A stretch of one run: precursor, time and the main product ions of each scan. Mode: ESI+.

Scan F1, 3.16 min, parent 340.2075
mass=89.059, height=48
mass=121.029, height=26
mass=124.083, height=31
mass=126.099, height=15
mass=133.086, height=100
mass=153.056, height=26
mass=155.098, height=25
mass=164.108, height=17
mass=177.110, height=39
mass=221.144, height=16
mass=234.943, height=14
mass=243.155, height=18
mass=260.151, height=18
mass=317.183, height=15

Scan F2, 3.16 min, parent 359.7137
mass=89.059, height=96
mass=124.081, height=24
mass=133.084, height=60
mass=144.077, height=44
mass=146.094, height=28
mass=155.097, height=24
mass=177.114, height=26
mass=188.101, height=36
mass=199.124, height=39
mass=221.141, height=36
mass=239.117, height=26
mass=315.158, height=25
mass=340.708, height=55
mass=351.198, height=100

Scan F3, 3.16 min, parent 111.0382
mass=87.004, height=77
mass=97.027, height=100
mass=97.090, height=23
mass=99.885, height=17
mass=102.032, height=69

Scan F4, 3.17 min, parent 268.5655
mass=121.029, height=100
mass=158.976, height=20
mass=161.018, height=20
mass=176.984, height=27
mass=197.011, height=21
mass=208.050, height=27
mass=209.010, height=19
mass=213.004, height=40
mass=227.023, height=25
mass=241.038, height=18
mass=257.055, height=79
mass=259.043, height=33
mass=259.132, height=24
mass=266.062, height=25

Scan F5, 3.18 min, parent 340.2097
mass=80.051, height=23
mass=89.059, height=57
mass=102.066, height=38
mass=111.124, height=22
mass=124.079, height=45
mass=133.086, height=100
mass=134.083, height=22
mass=155.097, height=28
mass=168.107, height=22
mass=195.037, height=25
mass=199.125, height=46
mass=213.036, height=23
mass=221.135, height=22
mass=340.207, height=23

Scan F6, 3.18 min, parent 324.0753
mass=109.107, height=22
mass=121.028, height=100
mass=176.986, height=19
mass=191.000, height=20
mass=191.979, height=15
mass=194.996, height=21
mass=199.044, height=31
mass=209.011, height=31
mass=223.033, height=15
mass=227.028, height=17
mass=228.023, height=17
mass=257.056, height=82
mass=266.059, height=76
mass=303.913, height=16

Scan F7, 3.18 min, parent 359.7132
mass=89.060, height=100
mass=163.078, height=49
mass=177.115, height=80
mass=199.126, height=92
mass=211.979, height=50
mass=219.117, height=48
mass=226.066, height=46
mass=289.062, height=44
mass=303.183, height=45
mass=337.181, height=44
mass=340.704, height=67
mass=344.142, height=51
mass=351.212, height=96
mass=351.710, height=49

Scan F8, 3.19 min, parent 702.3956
mass=178.980, height=46
mass=218.876, height=34
mass=373.097, height=39
mass=395.211, height=32
mass=463.128, height=33
mass=477.249, height=39
mass=487.172, height=41
mass=534.554, height=32
mass=585.116, height=33
mass=657.363, height=33
mass=691.063, height=37
mass=699.045, height=33
mass=700.328, height=39
mass=702.392, height=100

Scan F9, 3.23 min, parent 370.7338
mass=89.059, height=100
mass=133.087, height=100
mass=151.101, height=33
mass=155.094, height=37
mass=168.107, height=25
mass=177.111, height=85
mass=177.154, height=27
mass=186.118, height=30
mass=199.125, height=46
mass=208.138, height=26
mass=210.121, height=34
mass=221.140, height=34
mass=243.154, height=46
mass=362.222, height=43

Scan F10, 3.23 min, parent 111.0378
mass=96.072, height=14
mass=96.749, height=10
mass=98.514, height=100
mass=99.011, height=27
mass=99.534, height=37
mass=108.537, height=26

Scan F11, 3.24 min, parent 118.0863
mass=113.961, height=21
mass=118.085, height=100

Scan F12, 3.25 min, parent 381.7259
mass=89.059, height=58
mass=133.087, height=44
mass=166.087, height=35
mass=177.111, height=33
mass=188.097, height=28
mass=199.129, height=40
mass=217.103, height=28
mass=232.131, height=52
mass=254.142, height=31
mass=329.173, height=31
mass=363.222, height=32
mass=371.243, height=34
mass=373.215, height=100
mass=374.216, height=28

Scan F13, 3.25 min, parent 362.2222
mass=80.054, height=25
mass=89.060, height=42
mass=102.068, height=25
mass=133.084, height=100
mass=134.087, height=26
mass=155.103, height=37
mass=164.082, height=28
mass=168.105, height=33
mass=177.109, height=62
mass=205.086, height=25
mass=241.049, height=28
mass=275.153, height=27
mass=318.041, height=29
mass=325.232, height=26

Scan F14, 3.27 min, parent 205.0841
mass=121.028, height=14
mass=125.021, height=5
mass=144.001, height=13
mass=146.053, height=10
mass=160.973, height=14
mass=161.056, height=14
mass=163.963, height=8
mass=169.000, height=10
mass=169.083, height=9
mass=174.114, height=9
mass=186.067, height=12
mass=188.101, height=12
mass=205.083, height=100

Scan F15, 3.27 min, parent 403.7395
mass=89.059, height=70
mass=90.068, height=76
mass=102.065, height=58
mass=146.096, height=81
mass=155.098, height=64
mass=177.141, height=100
mass=188.101, height=59
mass=210.116, height=58
mass=221.138, height=83
mass=266.175, height=59
mass=316.359, height=60
mass=327.199, height=59
mass=392.765, height=62
mass=395.228, height=70

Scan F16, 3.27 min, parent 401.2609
mass=133.088, height=100
mass=166.093, height=40
mass=171.165, height=37
mass=188.106, height=81
mass=210.119, height=47
mass=221.134, height=50
mass=223.147, height=36
mass=353.935, height=37
mass=381.240, height=54
mass=384.228, height=99
mass=384.702, height=38
mass=384.739, height=85
mass=390.750, height=40
mass=395.224, height=55

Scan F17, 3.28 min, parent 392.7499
mass=80.057, height=37
mass=89.061, height=60
mass=90.062, height=33
mass=133.086, height=100
mass=144.080, height=36
mass=146.094, height=47
mass=149.021, height=49
mass=177.113, height=89
mass=221.135, height=74
mass=232.133, height=33
mass=265.179, height=33
mass=287.185, height=41
mass=365.206, height=35
mass=384.748, height=33

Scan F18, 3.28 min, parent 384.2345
mass=89.060, height=56
mass=102.070, height=24
mass=131.075, height=27
mass=133.085, height=100
mass=134.088, height=29
mass=146.089, height=25
mass=164.100, height=25
mass=168.102, height=24
mass=177.111, height=63
mass=191.184, height=25
mass=199.120, height=25
mass=221.139, height=60
mass=319.915, height=26
mass=359.180, height=25

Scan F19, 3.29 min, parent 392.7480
mass=89.060, height=65
mass=124.082, height=28
mass=133.087, height=88
mass=149.024, height=20
mass=155.099, height=59
mass=166.090, height=26
mass=177.112, height=100
mass=188.098, height=26
mass=199.127, height=30
mass=221.137, height=70
mass=309.195, height=30
mass=340.709, height=23
mass=384.233, height=57
mass=385.233, height=50

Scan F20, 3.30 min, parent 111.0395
mass=79.018, height=56
mass=87.004, height=47
mass=90.009, height=32
mass=96.009, height=91
mass=97.027, height=62
mass=97.861, height=8
mass=99.011, height=100

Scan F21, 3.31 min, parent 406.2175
mass=89.059, height=74
mass=102.069, height=24
mass=133.088, height=31
mass=142.090, height=27
mass=144.079, height=30
mass=150.814, height=31
mass=151.034, height=27
mass=155.101, height=32
mass=177.112, height=65
mass=202.062, height=27
mass=205.083, height=31
mass=254.139, height=31
mass=283.167, height=25
mass=406.220, height=100

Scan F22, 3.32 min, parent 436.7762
mass=87.041, height=32
mass=102.069, height=49
mass=133.085, height=100
mass=135.084, height=37
mass=147.090, height=38
mass=177.113, height=36
mass=199.128, height=65
mass=210.122, height=44
mass=243.148, height=48
mass=308.090, height=46
mass=309.064, height=39
mass=403.211, height=33
mass=406.739, height=50
mass=428.752, height=37

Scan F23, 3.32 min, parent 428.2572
mass=89.061, height=86
mass=133.086, height=75
mass=155.102, height=49
mass=177.109, height=100
mass=177.147, height=68
mass=186.119, height=58
mass=199.123, height=48
mass=210.114, height=47
mass=221.138, height=43
mass=235.074, height=40
mass=264.146, height=58
mass=287.685, height=45
mass=329.166, height=42
mass=409.217, height=45

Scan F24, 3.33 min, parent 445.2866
mass=89.059, height=87
mass=133.086, height=80
mass=166.085, height=72
mass=166.103, height=100
mass=199.129, height=72
mass=221.138, height=71
mass=253.037, height=66
mass=315.006, height=69
mass=325.017, height=69
mass=384.231, height=72
mass=388.212, height=78
mass=395.737, height=68
mass=436.782, height=69
mass=439.247, height=85

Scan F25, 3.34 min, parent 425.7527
mass=89.059, height=27
mass=102.066, height=21
mass=104.004, height=18
mass=133.084, height=68
mass=134.089, height=22
mass=166.086, height=27
mass=177.111, height=70
mass=188.098, height=32
mass=208.144, height=17
mass=210.116, height=36
mass=221.140, height=26
mass=406.251, height=20
mass=414.767, height=27
mass=417.238, height=100

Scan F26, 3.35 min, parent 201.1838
mass=83.935, height=31
mass=102.946, height=46
mass=121.068, height=46
mass=130.021, height=39
mass=156.138, height=59
mass=157.990, height=39
mass=170.101, height=46
mass=170.132, height=54
mass=176.969, height=57
mass=177.976, height=35
mass=182.159, height=60
mass=183.149, height=100
mass=183.177, height=28
mass=195.985, height=31

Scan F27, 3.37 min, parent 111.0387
mass=87.003, height=77
mass=88.021, height=62
mass=89.001, height=36
mass=95.052, height=68
mass=96.011, height=68
mass=97.031, height=100
mass=100.030, height=77
mass=105.014, height=76
mass=108.018, height=64
mass=108.042, height=41

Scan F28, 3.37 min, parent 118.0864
mass=99.945, height=9
mass=118.085, height=100

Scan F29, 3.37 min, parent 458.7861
mass=89.061, height=77
mass=133.087, height=100
mass=177.114, height=38
mass=199.123, height=42
mass=210.116, height=34
mass=221.141, height=59
mass=232.133, height=45
mass=254.145, height=44
mass=265.161, height=33
mass=296.187, height=36
mass=357.099, height=37
mass=428.765, height=63
mass=450.273, height=61
mass=457.285, height=36

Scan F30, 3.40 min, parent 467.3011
mass=89.063, height=75
mass=133.087, height=100
mass=146.091, height=95
mass=157.087, height=71
mass=166.090, height=86
mass=177.109, height=79
mass=221.137, height=84
mass=254.139, height=66
mass=264.960, height=70
mass=276.149, height=80
mass=327.192, height=68
mass=405.029, height=72
mass=450.285, height=96
mass=461.273, height=93

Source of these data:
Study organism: Homo sapiens
Mass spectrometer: maXis
Preparation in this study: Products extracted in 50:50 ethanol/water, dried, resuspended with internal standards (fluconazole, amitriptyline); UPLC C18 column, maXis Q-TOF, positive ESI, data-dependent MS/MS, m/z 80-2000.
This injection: method: UPLC-Q-TOF maXis positive mode; material: personal beauty product
Title: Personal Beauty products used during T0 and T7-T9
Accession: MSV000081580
